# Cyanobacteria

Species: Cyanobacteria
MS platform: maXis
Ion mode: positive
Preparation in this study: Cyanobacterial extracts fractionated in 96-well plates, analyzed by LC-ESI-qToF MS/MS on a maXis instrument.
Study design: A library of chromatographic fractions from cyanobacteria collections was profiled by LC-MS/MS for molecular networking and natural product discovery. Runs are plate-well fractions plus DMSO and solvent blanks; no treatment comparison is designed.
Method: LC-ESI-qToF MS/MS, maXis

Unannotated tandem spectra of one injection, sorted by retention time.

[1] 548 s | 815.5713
        mass       I(rel)
    145.0499            9
    199.1696            9
    244.0578           10
    261.0645            9
    288.9022           10
    301.1423            8
    313.2641           11
    325.1395            9
    340.2890           14
    361.2298            9
    379.2221            8
    413.2771            8
    487.3148           10
    498.1111            8
    529.1473            8
    554.3020            9
    574.3416            8
    589.2654            9
    777.4769            9
    812.6988            9
    813.5618           21
    815.5632          100

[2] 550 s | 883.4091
        mass       I(rel)
    267.2651           11
    288.9123           10
    317.0751           11
    416.2666           10
    435.2742           11
    466.5356           14
    491.3193           11
    497.3068           22
    561.8287           12
    591.7462           10
    625.1496           17
    625.1902           16
    627.1606           15
    706.8585           11
    806.4022           11
    879.4435           16
    879.5968           17
    880.4202           11
    880.5156           15
    881.4003           79
    881.5154           24
    883.3978          100

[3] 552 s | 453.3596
        mass       I(rel)
    135.1199            7
    145.0632            7
    145.0968            8
    158.9923            8
    184.8840            9
    199.0938            8
    292.2538            8
    313.1396            7
    315.1572            8
    322.0592            9
    350.1317            8
    350.9290            7
    369.3121            7
    383.3022            7
    435.3862            8
    451.2054            6
    451.3024            7
    451.3441           10
    453.3531          100

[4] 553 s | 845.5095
        mass       I(rel)
    115.0401            8
    179.0720            9
    226.9538           15
    227.9572            9
    239.2422            9
    261.0742            9
    371.1761           17
    381.2517            8
    393.1719            8
    413.2674            9
    430.9172            8
    437.0656            9
    475.3214           13
    497.3047           28
    498.3147            9
    575.2529            9
    589.2606           10
    605.4476            8
    764.7609            9
    779.4941           15
    843.4823           15
    845.4998          100

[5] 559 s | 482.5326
        mass       I(rel)
    188.0961            7
    204.0380            6
    226.2505            7
    254.2846            7
    258.2742           10
    259.2859            8
    293.9400            8
    315.2276            7
    347.1660            7
    394.4313            9
    424.9145            7
    434.2446            7
    437.4979            8
    439.1770            6
    439.3212           12
    455.2617            7
    458.2049            7
    460.7174            8
    463.3182            7
    480.3740            8
    480.5473           59
    482.5277          100

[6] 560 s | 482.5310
        mass       I(rel)
    126.1344            6
    197.2055            6
    202.9791            7
    214.1555            7
    218.9878            6
    227.0925            7
    250.1233            5
    258.2840            7
    259.2838            6
    273.1401            6
    282.3235            6
    313.2698            6
    315.1677            6
    419.2561            6
    435.2490            6
    461.3311            7
    464.5500            6
    474.2933            6
    475.2386            6
    479.5782            6
    480.5482           75
    482.5297          100

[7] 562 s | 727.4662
        mass       I(rel)
    199.1322            8
    244.0921            8
    294.9410            8
    310.8900            6
    325.0341            6
    365.2694            7
    420.1534            6
    440.2919            8
    441.2654            7
    471.2190           23
    472.2178           12
    497.3051           45
    498.2931           11
    524.8438            7
    558.4142            6
    565.4041            8
    589.5168            6
    662.5294            8
    684.4189            7
    725.4040            7
    725.4677            8
    727.4578          100

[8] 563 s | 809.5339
        mass       I(rel)
    145.0658            5
    191.0724            6
    277.1795            7
    281.1381            6
    327.1727            5
    354.8737            5
    423.3170            5
    439.1989            5
    476.7504            6
    511.2781            6
    522.7081            5
    553.2983           10
    643.4517            5
    645.4695            8
    649.5131            7
    678.1665            5
    691.2896            5
    726.8830            6
    805.5010            5
    806.5363            7
    807.4971           20
    809.5283          100

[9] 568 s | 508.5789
        mass       I(rel)
    206.9996            7
    215.0214            5
    223.9635            6
    242.2826            6
    254.2828           10
    256.2614            8
    270.3184            7
    284.2871            6
    300.0347            6
    311.1952            7
    314.2887            7
    365.0487            6
    389.1807            6
    396.3628            6
    406.4984            6
    436.1465            8
    436.2712            6
    464.9694            5
    465.0037            8
    493.5421           11
    505.3431            6
    508.5795          100

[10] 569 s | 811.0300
        mass       I(rel)
    119.0837           55
    211.1000           29
    279.1228           31
    313.2719           64
    339.0055           29
    351.0533           56
    353.0504           86
    370.0662           31
    371.0891           29
    382.2901           43
    418.0052           37
    421.2965           31
    424.9070           42
    532.2744           33
    552.2961           31
    565.1644           31
    645.4689           29
    807.4970           61
    808.5247           88
    809.0214           71
    809.5292          100
    811.0276           41

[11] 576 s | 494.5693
        mass       I(rel)
    158.9623            1
    184.8841            2
    226.9514            2
    242.2958            2
    270.3144            2
    273.2983            2
    282.3304            1
    288.9229            3
    298.1488            1
    312.1158            2
    331.1333            2
    335.6609            1
    358.2368            1
    361.8051            1
    362.9303            2
    398.7121            1
    403.1113            2
    441.5331            1
    465.7725            1
    492.5452            2
    492.8442            1
    494.5636          100

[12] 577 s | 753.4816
        mass       I(rel)
    175.1260           10
    177.1253            8
    253.1985            9
    280.8944            8
    296.1762           10
    299.2804            8
    314.2643            8
    406.0735            9
    410.9889            8
    497.2355           41
    497.3093           14
    498.3134           14
    529.2894            8
    589.4734            8
    593.3694            8
    622.4969            8
    710.4083            8
    719.4543            8
    749.4962           12
    750.4719            9
    750.5083           16
    753.4764          100

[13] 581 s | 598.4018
        mass       I(rel)
    158.9497            6
    158.9673            6
    173.1144            7
    194.1629            7
    201.1631            6
    226.9515           15
    228.9530            6
    278.8601            7
    284.0954            6
    289.2220            7
    304.1962            7
    336.2592            6
    399.2527            7
    473.1893            6
    526.8610            6
    563.8876            8
    595.3868           12
    595.4625            7
    595.9172            6
    596.4199            9
    596.5807            7
    598.3956          100

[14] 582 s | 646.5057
        mass       I(rel)
    302.2416            8
    313.2740           18
    340.1276            8
    367.2423            7
    373.2774            7
    397.1757            8
    414.8104            8
    458.2183            7
    506.6891            7
    510.8907            7
    525.3683            7
    534.8116            7
    563.4340            7
    625.0444            7
    628.4954           12
    629.4714            8
    631.3068            8
    642.9179            8
    643.4266            8
    644.4058           12
    644.4839           30
    646.4962          100

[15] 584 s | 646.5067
        mass       I(rel)
    165.1115            5
    173.1275            4
    177.9924            5
    250.1298            5
    292.1485            4
    320.8783            4
    333.2413            4
    365.1401            5
    430.9146            6
    458.2396            5
    511.7998            5
    548.2464            6
    549.7759            4
    573.0356            5
    576.3896            8
    587.5228            5
    628.4916            6
    642.4637            5
    643.4227           13
    644.4275            8
    644.4803           28
    646.5015          100

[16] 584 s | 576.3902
        mass       I(rel)
    133.0597            7
    222.1416            7
    226.9550            7
    258.9018            6
    263.1783            8
    288.1957            6
    290.2535            7
    317.1709            6
    346.7921            9
    401.1158            7
    459.3863            7
    516.2667            6
    540.8531            6
    561.4166            7
    561.4705            6
    562.4659            7
    562.5792            6
    563.2308            6
    573.3963           27
    573.8315            6
    574.5360            6
    576.3853          100

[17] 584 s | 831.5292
        mass       I(rel)
    137.1361           11
    158.9597           11
    195.0318           11
    216.9314           12
    357.1640           12
    357.1984           11
    362.9302           11
    380.1994           10
    434.2991           11
    474.8313           11
    487.2491           11
    497.3061           21
    498.3055           11
    538.1351           12
    573.2691           12
    575.2717           13
    626.8716           11
    752.6902           12
    771.5012           12
    786.4034           11
    829.5326           31
    831.5219          100

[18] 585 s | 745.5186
        mass       I(rel)
    123.0778            7
    200.9599            7
    219.0941            6
    243.0454            6
    313.2717            6
    353.2744           14
    354.2776            8
    379.1679            9
    385.2256            7
    487.2386           10
    488.2476            8
    498.3125            9
    581.1774            6
    584.3915            7
    585.4167            6
    654.3726            7
    661.3452            8
    741.4957           12
    742.0106            7
    742.4861           11
    743.5024           63
    745.5157          100

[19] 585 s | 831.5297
        mass       I(rel)
    173.0935            9
    179.0721           10
    227.0298            9
    233.1913           10
    260.2165            9
    315.2812           14
    324.8979           11
    359.2055           10
    420.8759            9
    463.1863            9
    495.4056           10
    497.3055           34
    498.3066           17
    527.2038            9
    561.8857            9
    575.2772            9
    696.7628            9
    761.4189            9
    768.3373           10
    821.5283           10
    828.3334           12
    831.5222          100

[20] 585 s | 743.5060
        mass       I(rel)
    169.1521            8
    200.9508           11
    269.0087            8
    311.1252            9
    390.2614            8
    404.2549            9
    447.7607            9
    469.9136           10
    485.2275            9
    487.2545           13
    497.3050           14
    498.3128           17
    503.2725            9
    540.9042            8
    606.3650            7
    632.3788            8
    703.2181           10
    725.5205           13
    740.5060            8
    740.7158           10
    741.4765           47
    743.4987          100

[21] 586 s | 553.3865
        mass       I(rel)
    135.0529           18
    163.1446           18
    206.1903           20
    240.2673           18
    262.2530           37
    263.2561           18
    264.2579           19
    294.2751           19
    301.1943           31
    312.3163           22
    342.3666           19
    358.2783           24
    393.2511           18
    447.2513           19
    493.5504           39
    527.9809           22
    532.5021           29
    540.9968           18
    550.6289           31
    551.3708           26
    551.6159           24
    553.3824          100

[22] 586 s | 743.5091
        mass       I(rel)
    205.1970            3
    242.9287            3
    245.1660            3
    279.2359            3
    297.2252            3
    313.1835            3
    362.9228            3
    465.1458            3
    485.2351            6
    487.2455            4
    497.3050            9
    539.8032            3
    561.4399            4
    563.3019            3
    606.8199            3
    631.3795            4
    678.5551            3
    726.4857            3
    739.4706            3
    739.7142            4
    741.4764           48
    743.5062          100

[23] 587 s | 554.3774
        mass       I(rel)
    158.9623           14
    205.1286            6
    214.1558            6
    255.1626            5
    284.3035            5
    313.2704            9
    328.1632            5
    335.6647            5
    341.3657            8
    400.2675            6
    417.2298            5
    439.1028            5
    456.3290            7
    475.3694            5
    492.5439           12
    510.5581            5
    534.5253            6
    536.5023            5
    551.6296            5
    551.8920           10
    552.3919            7
    554.3721          100

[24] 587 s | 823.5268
        mass       I(rel)
    128.9552           12
    174.9364            9
    240.2365           10
    270.2473            9
    279.1162           12
    284.8205           12
    307.1921           11
    347.1908           10
    371.2310           11
    395.1003            9
    409.2077           10
    424.1157            9
    444.2388            9
    473.9560           10
    523.5819           11
    565.2496           14
    645.4810           14
    663.4775           10
    755.4723            9
    806.4197           10
    821.5039           24
    823.5196          100

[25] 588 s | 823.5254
        mass       I(rel)
    125.0952            7
    151.0736            6
    158.9635            6
    245.2502            7
    256.9651            6
    273.1866            7
    304.1338            6
    313.2719           19
    315.1858           11
    315.2741            7
    409.2439            7
    468.0819            7
    497.3017           12
    564.3604            8
    569.3321            6
    581.2905            9
    650.3624            7
    686.4890            7
    740.5588            7
    741.5502            7
    821.5007           15
    823.5150          100

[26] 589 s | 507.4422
        mass       I(rel)
    153.0885            9
    227.0749            9
    228.2370            8
    256.2640           23
    258.2775           12
    270.3357           10
    282.3139            9
    284.2929           14
    285.3003            9
    327.2050            8
    377.7086            9
    386.2226            9
    390.8672            8
    401.2835           10
    401.8059            9
    406.3344            8
    437.3947            9
    467.3719            9
    492.5352            9
    505.3618           18
    505.8162            8
    507.4355          100

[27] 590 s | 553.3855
        mass       I(rel)
    125.0908            8
    151.1495            7
    214.1500            7
    250.1583            7
    262.2502            9
    263.2541           14
    283.0835            7
    295.7313            7
    320.1837            7
    479.3655            8
    492.5659           11
    518.3265            7
    528.6306            7
    532.5098           11
    533.5079           19
    536.4517           11
    543.8776            7
    550.3270            6
    550.6301           17
    551.3478           14
    551.6306            8
    553.3786          100

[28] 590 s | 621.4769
        mass       I(rel)
     79.0676            8
    111.0811            9
    125.0611           13
    137.0599           31
    138.0631           10
    147.0766            8
    149.0988           15
    150.1089            8
    161.0972           14
    185.1306            9
    203.1411           10
    231.1707           24
    239.2382            8
    249.1832           20
    277.1797           55
    280.2578            9
    340.3591            9
    347.2409            9
    351.2166            8
    420.8883           10
    619.4260           11
    621.4709          100

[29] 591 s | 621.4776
        mass       I(rel)
    106.9690            5
    109.0829            5
    137.0592           25
    137.1394            5
    138.0597            7
    143.0879            5
    163.1116            8
    181.1233            7
    203.1762           19
    221.2173            5
    223.1544            5
    231.1714            8
    249.1853           10
    259.1635            5
    277.1781           17
    278.1807            5
    309.2038            5
    311.3008            5
    461.2611            5
    583.3292            5
    619.4123            9
    621.4722          100

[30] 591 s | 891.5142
        mass       I(rel)
    226.9538            4
    297.0606            4
    313.2718            6
    371.1825            7
    567.2742           10
    659.3257            4
    732.0753            5
    801.6290            5
    823.5151          100
    824.5175           39
    825.5279           12
    826.5405            7
    845.4921            7
    846.4823            9
    889.5336            6
    889.5748            6
